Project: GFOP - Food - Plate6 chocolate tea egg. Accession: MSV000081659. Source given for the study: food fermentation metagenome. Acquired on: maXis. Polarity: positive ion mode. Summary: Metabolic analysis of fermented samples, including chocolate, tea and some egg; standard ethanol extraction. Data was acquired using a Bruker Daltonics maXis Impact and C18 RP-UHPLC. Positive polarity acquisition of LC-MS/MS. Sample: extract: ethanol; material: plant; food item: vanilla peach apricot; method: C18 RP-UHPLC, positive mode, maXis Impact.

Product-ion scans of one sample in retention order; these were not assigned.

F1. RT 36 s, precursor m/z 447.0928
# m/z (Th)	height
123.0431	100
124.0464	18
177.0175	30
178.0230	7
219.0299	14
261.0354	6
279.0501	7
283.0534	8
299.0532	17
331.2180	5
371.0791	6
401.0899	12
447.0896	9

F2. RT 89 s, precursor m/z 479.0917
# m/z (Th)	height
139.0387	100
140.0412	10
151.0373	3
163.0388	4
213.0087	5
217.0035	3
225.0076	7
243.0176	10
251.0383	4
255.0118	5
261.0290	14
266.0434	4
271.0138	4
289.0754	3
319.0176	6
326.0557	5
337.0262	5
345.0241	4
363.0391	18
364.0411	4
375.0372	5
381.0468	10
382.0531	3
393.0531	3

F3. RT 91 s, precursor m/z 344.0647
# m/z (Th)	height
139.0388	100
140.0373	5
147.0461	9
152.9860	5
179.0044	7
194.9965	6
198.9927	7
203.0300	5
206.9997	7
213.0076	7
217.0001	5
221.0268	5
225.0051	13
243.0181	18
261.0299	21

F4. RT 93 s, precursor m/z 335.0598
# m/z (Th)	height
119.0500	18
139.0384	22
147.0439	100
163.0377	4
165.0537	6

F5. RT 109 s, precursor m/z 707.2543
# m/z (Th)	height
365.1210	100
366.1255	13
622.0303	5
644.0105	13

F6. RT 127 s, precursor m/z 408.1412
# m/z (Th)	height
144.0345	6
153.0404	6
166.0430	13
175.0509	12
194.0786	8
195.0863	11
196.0465	4
204.0614	14
210.0764	7
217.0689	71
218.0679	4
223.0670	6
232.0717	62
233.0758	4
235.0805	18
241.0764	100
269.0573	5
273.0472	4
287.0655	11
320.1049	23

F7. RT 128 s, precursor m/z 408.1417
# m/z (Th)	height
138.0651	4
144.0364	9
153.0405	7
166.0446	15
175.0496	11
194.0798	10
195.0574	4
195.0869	10
196.0471	4
201.0700	3
204.0630	20
210.0763	7
214.0572	3
217.0696	69
218.0722	4
223.0660	10
232.0716	81
233.0726	4
235.0797	21
241.0766	100
242.0787	4
269.0567	7
273.0515	7
287.0664	9
320.1064	33

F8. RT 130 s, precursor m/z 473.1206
# m/z (Th)	height
84.9601	37
102.9695	11
120.9808	5
163.0397	25
164.0408	4
195.0889	6
269.0552	3
273.0230	4
279.0420	15
287.0631	4
297.0504	49
298.0562	5
315.0600	100
316.0641	15
405.0730	4

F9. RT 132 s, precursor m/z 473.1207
# m/z (Th)	height
84.9595	42
102.9677	10
120.9842	5
163.0392	14
195.0863	9
196.0941	3
241.0725	5
269.0537	5
273.0274	3
279.0361	12
287.0640	3
297.0497	56
298.0546	6
299.0484	3
315.0604	100
316.0617	13
320.1020	4

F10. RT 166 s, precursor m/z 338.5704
# m/z (Th)	height
119.0488	15
147.0435	100
148.0462	10

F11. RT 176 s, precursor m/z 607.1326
# m/z (Th)	height
139.0375	18
151.0383	4
153.0186	8
163.0398	5
165.0173	42
166.0202	3
179.0343	26
181.0473	4
183.0273	10
195.0857	6
205.0501	6
209.0435	3
221.0444	38
222.0478	5
233.0055	3
233.0441	44
234.0482	10
251.0557	24
252.0600	5
269.0660	100
270.0686	13
271.0739	4
287.0758	9
303.0541	3
419.0999	5

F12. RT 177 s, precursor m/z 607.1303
# m/z (Th)	height
139.0389	13
151.0405	13
153.0165	9
165.0172	57
179.0335	30
181.0519	10
183.0297	9
195.0920	4
205.0499	6
209.0476	4
221.0443	39
222.0471	8
233.0447	54
234.0490	8
251.0537	37
252.0585	11
269.0655	100
270.0671	21
287.0725	13
407.0690	4
605.1212	4

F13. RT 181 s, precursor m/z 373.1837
# m/z (Th)	height
139.0345	7
163.0410	10
163.0690	4
190.0859	6
191.0701	28
195.0901	7
208.0970	28
373.1833	100

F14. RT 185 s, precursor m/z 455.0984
# m/z (Th)	height
123.0431	5
139.0384	100
140.0418	11
147.0433	4
153.0169	4
179.0014	4
191.0009	4
209.0137	5
215.0226	3
225.0067	3
227.0243	11
239.0220	4
243.0170	3
245.0343	13
257.0350	4
273.0751	5
291.0858	5
303.0551	3
310.0575	5
317.0279	3
321.0646	6
329.0328	5
343.0492	3
347.0446	23
348.0455	5
361.0580	5
365.0541	23

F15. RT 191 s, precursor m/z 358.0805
# m/z (Th)	height
119.0493	13
143.0028	4
147.0438	100
148.0479	11
153.0199	6
179.0230	5
191.0715	7
215.0515	7
257.0391	5
267.0385	6

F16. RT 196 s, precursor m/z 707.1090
# m/z (Th)	height
139.0384	100
140.0408	7
151.0374	10
153.0183	9
163.0389	11
205.0496	10
226.9856	5
249.1072	3
289.0704	59
290.0741	10
327.0206	6
345.0325	14
359.0085	4
363.0376	24
365.0187	3
377.0149	6
381.0475	12
383.0262	6
407.0280	6
497.0384	11
515.0510	18
516.0505	5
533.0574	7
547.0403	6
633.0967	3
667.0718	5
685.0753	13
686.0803	5

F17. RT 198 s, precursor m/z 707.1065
# m/z (Th)	height
139.0385	100
140.0443	7
151.0381	7
153.0186	5
163.0397	10
179.0668	5
205.0494	13
247.0585	3
249.1101	11
271.0555	4
289.0699	51
290.0741	13
327.0175	5
345.0250	11
346.0295	4
347.0064	6
363.0396	23
364.0424	4
378.0234	3
381.0523	8
407.0288	6
497.0381	9
515.0507	16
516.0586	5
547.0359	4
667.0493	4
685.0701	15
686.0789	6

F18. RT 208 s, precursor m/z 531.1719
# m/z (Th)	height
139.0379	17
153.0163	13
191.0351	12
203.0320	7
311.1133	100
312.1148	16
323.0553	6
339.1097	7
341.0650	7
342.1038	10
357.1204	8
531.1750	5

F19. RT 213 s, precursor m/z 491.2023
# m/z (Th)	height
123.0432	15
129.1007	9
139.0390	6
147.0430	7
153.0179	3
153.0562	6
158.0802	17
165.0545	100
166.0573	9
175.1080	27
176.1098	5
195.0674	5
207.0662	8
299.0797	3
317.1005	59
318.1041	11
393.0148	5
411.0201	4

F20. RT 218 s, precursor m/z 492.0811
# m/z (Th)	height
123.0428	6
139.0379	100
140.0395	7
151.0376	10
163.0378	9
165.0546	23
167.0338	28
175.1081	7
205.0501	5
241.0005	4
255.0202	4
259.0142	5
289.0709	12
317.1028	25
318.1042	6
345.0248	4
363.0393	4
381.0485	4

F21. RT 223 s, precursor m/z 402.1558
# m/z (Th)	height
123.0437	50
124.0442	10
147.0439	19
161.0586	6
163.0376	14
165.0544	11
175.0371	19
177.0551	100
178.0558	10
179.0690	7
187.0415	6
189.0551	39
201.0522	19
205.0501	54
207.0612	8
217.0493	33
229.0469	12
250.1055	25
251.1089	8
262.1054	37
274.1086	7
297.0753	15
298.0877	6
311.0885	28
312.0931	8
329.1041	11
339.0885	12
384.1461	10

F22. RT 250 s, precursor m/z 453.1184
# m/z (Th)	height
123.0445	7
139.0393	100
140.0396	14
147.0438	20
167.0345	16
191.0339	30
243.0647	5
288.0576	7
289.0683	9

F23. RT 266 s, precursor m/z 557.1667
# m/z (Th)	height
139.0381	89
153.0182	77
154.0209	9
163.0391	37
165.0521	7
181.0476	18
181.0798	7
189.0561	23
193.0851	41
205.0481	65
205.0852	24
206.0553	11
219.1042	13
231.1005	12
237.1125	22
238.1154	8
247.0586	7
289.0671	14
301.0715	41
325.1088	7
327.0881	6
343.1185	100
344.1216	18
361.1303	9
369.1347	20
384.0785	10
387.1460	29
388.1448	9

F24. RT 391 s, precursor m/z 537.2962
# m/z (Th)	height
86.0970	8
104.1057	33
146.9801	19
184.0736	5
240.0998	3
317.1718	4
335.2603	8
336.2628	3
471.1875	3
481.2320	100
482.2343	19
537.2939	3

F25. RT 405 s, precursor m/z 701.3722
# m/z (Th)	height
539.3212	12
611.2484	3
701.3713	100

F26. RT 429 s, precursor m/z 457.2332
# m/z (Th)	height
120.9639	6
139.0374	15
190.9613	4
195.0026	20
337.2725	48
338.2755	15
339.2745	6
359.2577	4
377.2682	15
439.2207	16
440.2239	6
457.2336	100

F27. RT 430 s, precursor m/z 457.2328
# m/z (Th)	height
120.9666	5
139.0378	7
195.0032	26
337.2733	38
338.2775	10
339.2833	6
359.2567	7
377.2676	11
439.2162	6
457.2336	100

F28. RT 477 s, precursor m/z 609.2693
# m/z (Th)	height
519.2455	6
520.2370	7
591.2512	16
592.2715	5
609.2707	100

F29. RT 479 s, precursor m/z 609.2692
# m/z (Th)	height
519.2471	9
591.2505	10
592.2661	6
609.2719	100

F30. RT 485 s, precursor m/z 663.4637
# m/z (Th)	height
622.0319	32
663.4674	100

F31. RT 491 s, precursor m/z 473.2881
# m/z (Th)	height
251.0870	8
269.0997	96
270.1040	17
473.2882	100

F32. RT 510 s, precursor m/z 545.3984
# m/z (Th)	height
283.1123	31
284.1181	4
487.3013	18
488.3150	6
545.4037	100

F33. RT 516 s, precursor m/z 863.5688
# m/z (Th)	height
123.1157	6
263.2377	4
267.2684	5
283.0182	11
341.3075	4
603.4424	4
603.5352	100
604.5367	49
605.5395	10
860.5342	3

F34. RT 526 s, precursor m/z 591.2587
# m/z (Th)	height
431.1807	2
447.2251	3
460.2249	3
461.2270	4
487.2449	4
505.2124	5
531.2416	9
532.2440	7
533.2559	23
534.2581	11
564.2374	5
589.2398	4
591.2589	100

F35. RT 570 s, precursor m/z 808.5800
# m/z (Th)	height
86.0943	6
146.9816	87
164.9918	8
184.0412	4
184.0734	20
265.2509	8
467.2469	7
504.3427	6
526.3307	6
603.5330	33
604.5374	13
625.5165	55
626.5239	22
749.4263	6
749.5125	67
750.5163	41
751.5158	7
751.5787	5
806.5563	4
808.5863	100

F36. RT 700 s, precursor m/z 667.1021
# m/z (Th)	height
87.0443	10
667.1055	100

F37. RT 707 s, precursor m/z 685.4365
# m/z (Th)	height
683.4401	1
685.4362	100

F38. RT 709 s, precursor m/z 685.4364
# m/z (Th)	height
685.4359	100
685.5530	1

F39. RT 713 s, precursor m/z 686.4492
# m/z (Th)	height
394.2458	5
417.2482	4
671.1143	5
683.4359	4
684.4451	5
686.4459	100

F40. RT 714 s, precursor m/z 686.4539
# m/z (Th)	height
417.2530	4
475.2889	4
670.7732	6
671.1179	10
683.4351	4
686.4488	100

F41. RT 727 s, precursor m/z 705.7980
# m/z (Th)	height
452.2889	7
687.1391	7
705.7985	100

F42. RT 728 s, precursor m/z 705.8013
# m/z (Th)	height
452.2924	6
475.2949	4
690.1378	5
690.4696	4
705.7987	100

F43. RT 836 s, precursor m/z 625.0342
# m/z (Th)	height
477.9900	4
540.0055	11
558.0159	4
622.0291	100
623.0318	17
